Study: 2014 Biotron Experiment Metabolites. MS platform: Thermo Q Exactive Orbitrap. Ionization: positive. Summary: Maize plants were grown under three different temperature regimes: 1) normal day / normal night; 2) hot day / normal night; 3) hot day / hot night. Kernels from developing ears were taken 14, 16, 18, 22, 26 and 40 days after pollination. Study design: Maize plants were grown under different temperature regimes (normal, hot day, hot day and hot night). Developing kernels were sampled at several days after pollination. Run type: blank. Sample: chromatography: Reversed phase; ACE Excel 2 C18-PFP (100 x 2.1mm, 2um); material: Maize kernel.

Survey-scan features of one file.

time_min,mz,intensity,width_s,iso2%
15.99,206.1156,1.4e5,1,-
15.99,118.0527,9.6e4,1,-
15.99,117.0553,8.4e4,4,-
15.99,137.0945,1.5e5,4,-
15.99,173.0835,1.2e5,1,-
15.99,132.0564,1.5e6,1,-
15.99,188.1061,7.0e5,1,-
15.99,175.0971,4.5e5,1,-
15.99,105.0450,2.7e5,1,-
15.99,106.0531,1.8e5,1,-
15.99,104.0374,1.6e5,1,-
15.99,109.0401,1.4e5,1,-
15.99,110.0482,1.1e5,1,-
15.99,117.0323,7.3e4,1,-
15.99,79.0301,1.8e6,1,-
15.99,93.0453,1.5e6,1,-
15.99,91.0295,5.6e5,1,-
15.99,166.1090,4.3e5,1,-
15.99,122.0597,3.9e5,1,-
15.99,243.1364,2.9e5,1,-
15.99,101.0607,2.4e5,11,-
15.99,83.0504,1.8e5,1,-
15.99,109.0648,1.7e5,1,-
15.99,80.0501,1.4e5,1,-
15.99,152.1057,1.3e5,1,-
15.99,148.0737,1.1e5,1,-
15.99,215.1149,9.4e4,1,-
15.99,84.0690,7.2e4,1,-
16.00,97.0643,2.1e5,1,-
16.00,164.1016,1.4e5,1,-
16.00,95.0495,8.7e4,1,-
16.00,129.0915,6.9e4,1,-
16.05,80.0379,1.0e6,7,-
16.05,149.0631,6.7e4,1,-
16.11,123.0647,1.0e5,2,-
16.18,126.0667,6.5e4,3,-
16.19,93.0453,9.4e5,3,-
16.19,80.0379,8.2e5,2,-
16.19,79.0301,7.6e5,2,-
16.19,92.0378,5.2e5,2,-
